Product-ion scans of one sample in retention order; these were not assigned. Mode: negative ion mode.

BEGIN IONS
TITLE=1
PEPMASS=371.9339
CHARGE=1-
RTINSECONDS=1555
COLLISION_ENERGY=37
70.566 21
126.905 999
END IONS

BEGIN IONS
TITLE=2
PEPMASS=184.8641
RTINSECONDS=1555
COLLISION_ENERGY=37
54.171 42
58.793 40
86.478 43
91.152 42
94.083 44
126.905 999
184.864 306
END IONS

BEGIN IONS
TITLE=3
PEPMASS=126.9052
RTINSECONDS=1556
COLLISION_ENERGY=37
126.905 999
END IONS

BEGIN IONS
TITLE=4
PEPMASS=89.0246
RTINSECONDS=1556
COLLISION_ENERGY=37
89.025 999
END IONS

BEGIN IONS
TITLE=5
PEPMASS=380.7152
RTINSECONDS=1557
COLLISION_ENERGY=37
126.905 999
380.716 102
END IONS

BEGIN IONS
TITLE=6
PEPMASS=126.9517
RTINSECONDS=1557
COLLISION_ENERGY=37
126.905 999
127.049 5
END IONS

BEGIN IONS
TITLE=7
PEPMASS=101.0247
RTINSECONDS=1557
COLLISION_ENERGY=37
84.951 999
END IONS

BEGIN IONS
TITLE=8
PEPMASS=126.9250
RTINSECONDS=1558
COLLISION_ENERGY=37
126.905 999
END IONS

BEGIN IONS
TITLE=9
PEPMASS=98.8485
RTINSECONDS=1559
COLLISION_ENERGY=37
82.954 999
END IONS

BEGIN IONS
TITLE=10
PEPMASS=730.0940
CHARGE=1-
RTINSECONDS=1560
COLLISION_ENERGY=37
55.912 103
70.101 103
78.959 999
96.970 133
126.859 98
134.048 153
293.136 94
448.005 182
534.498 114
562.038 520
661.049 115
END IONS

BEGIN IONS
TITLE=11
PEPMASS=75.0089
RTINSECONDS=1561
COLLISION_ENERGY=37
72.993 64
75.009 999
END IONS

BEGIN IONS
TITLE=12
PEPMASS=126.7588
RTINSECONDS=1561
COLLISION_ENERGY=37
126.905 999
127.051 7
END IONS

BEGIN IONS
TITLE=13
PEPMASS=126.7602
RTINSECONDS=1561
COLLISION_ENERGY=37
126.905 999
127.052 8
END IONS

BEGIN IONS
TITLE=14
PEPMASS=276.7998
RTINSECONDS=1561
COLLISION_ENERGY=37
126.905 999
276.800 928
END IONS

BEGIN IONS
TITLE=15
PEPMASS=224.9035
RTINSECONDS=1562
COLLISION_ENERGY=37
126.905 999
224.905 23
END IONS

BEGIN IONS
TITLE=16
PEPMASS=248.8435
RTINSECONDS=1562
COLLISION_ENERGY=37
98.949 999
112.986 33
126.905 122
248.844 184
END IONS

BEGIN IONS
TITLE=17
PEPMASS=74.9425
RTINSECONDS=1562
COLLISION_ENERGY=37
72.993 999
END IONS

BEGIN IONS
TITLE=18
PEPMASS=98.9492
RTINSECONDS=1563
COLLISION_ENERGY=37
82.954 39
98.949 999
END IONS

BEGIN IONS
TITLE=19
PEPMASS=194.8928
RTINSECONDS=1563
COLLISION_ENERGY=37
71.292 35
126.905 999
END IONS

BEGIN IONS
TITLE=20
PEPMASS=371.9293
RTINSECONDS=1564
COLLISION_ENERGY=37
126.905 999
END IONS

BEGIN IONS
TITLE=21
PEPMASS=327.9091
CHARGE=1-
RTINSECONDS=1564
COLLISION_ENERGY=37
71.465 57
126.905 999
END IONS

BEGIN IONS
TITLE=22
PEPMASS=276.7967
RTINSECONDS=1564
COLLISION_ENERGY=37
126.905 999
276.800 970
END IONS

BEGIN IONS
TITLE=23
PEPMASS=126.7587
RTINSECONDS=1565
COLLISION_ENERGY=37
126.905 999
END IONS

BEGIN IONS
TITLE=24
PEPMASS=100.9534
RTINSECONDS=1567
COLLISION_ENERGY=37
84.951 999
END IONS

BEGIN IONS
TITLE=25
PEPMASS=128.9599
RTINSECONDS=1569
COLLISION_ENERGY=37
57.975 217
65.336 217
71.860 999
END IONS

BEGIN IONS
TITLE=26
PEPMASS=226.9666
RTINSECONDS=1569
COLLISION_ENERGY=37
51.695 124
53.406 113
62.348 143
91.512 126
130.984 540
143.578 119
150.841 112
156.291 116
158.979 999
159.739 113
165.557 125
END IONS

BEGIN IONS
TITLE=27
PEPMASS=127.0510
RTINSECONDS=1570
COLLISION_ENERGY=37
126.905 999
127.048 5
END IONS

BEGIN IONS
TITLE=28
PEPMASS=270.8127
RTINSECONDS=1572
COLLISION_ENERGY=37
68.327 24
72.384 41
89.241 23
89.546 22
126.905 999
229.945 26
END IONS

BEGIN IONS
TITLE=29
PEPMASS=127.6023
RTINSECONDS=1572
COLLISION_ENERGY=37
55.369 913
62.658 999
63.280 954
91.070 935
END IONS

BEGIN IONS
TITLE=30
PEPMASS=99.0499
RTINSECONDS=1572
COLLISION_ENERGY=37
82.954 999
99.049 153
END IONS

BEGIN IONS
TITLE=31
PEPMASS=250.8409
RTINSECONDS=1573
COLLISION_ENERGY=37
77.069 20
100.946 999
126.905 94
250.841 157
END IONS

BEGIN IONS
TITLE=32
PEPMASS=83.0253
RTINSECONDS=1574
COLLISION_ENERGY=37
62.951 72
72.410 127
72.414 86
78.746 69
83.025 999
END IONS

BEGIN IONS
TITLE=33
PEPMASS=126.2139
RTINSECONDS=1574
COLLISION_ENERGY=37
51.621 522
51.910 583
57.120 575
59.882 607
69.737 627
69.762 702
71.120 596
75.843 607
126.212 999
END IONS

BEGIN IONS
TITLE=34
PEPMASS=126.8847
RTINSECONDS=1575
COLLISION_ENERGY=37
126.905 999
127.049 8
END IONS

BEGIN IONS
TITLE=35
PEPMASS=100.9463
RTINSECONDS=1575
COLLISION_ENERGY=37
84.952 42
100.946 999
END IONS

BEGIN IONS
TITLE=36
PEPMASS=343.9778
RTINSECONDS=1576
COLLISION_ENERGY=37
98.949 999
146.171 110
220.013 109
280.124 110
END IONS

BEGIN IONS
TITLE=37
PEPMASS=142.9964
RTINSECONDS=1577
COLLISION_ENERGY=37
51.287 120
75.009 999
110.716 131
114.989 141
139.108 139
END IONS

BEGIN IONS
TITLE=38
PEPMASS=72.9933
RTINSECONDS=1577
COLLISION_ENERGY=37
60.371 768
72.993 999
END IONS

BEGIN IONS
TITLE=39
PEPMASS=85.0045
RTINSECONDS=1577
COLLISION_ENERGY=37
68.778 454
85.005 999
END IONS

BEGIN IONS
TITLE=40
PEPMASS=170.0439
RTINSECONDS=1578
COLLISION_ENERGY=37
57.007 85
76.051 82
102.056 999
137.136 76
170.044 97
END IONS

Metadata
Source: Mus musculus
MS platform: Thermo Q Exactive Plus Orbitrap
Preparation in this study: Hepatocytes extracted on dry ice with 80:20 methanol:water, dried, reconstituted in acetonitrile:methanol:water; mixed mode HILICpak VT50 2D column, Q Exactive Plus, negative ESI, full MS 65-975 m/z.
Genotype: GLS2 knockout
Time: 60 min after glutamine
Material: primary hepatocytes
Treatment: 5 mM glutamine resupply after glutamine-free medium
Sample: chromatography: Other; HILICpak VT50 2D column (150 mm x 2.0 mm, 5 µm particle size, Shodex, Japan)
Data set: GLS2KO vs WT mouse hepatocytes
Accession: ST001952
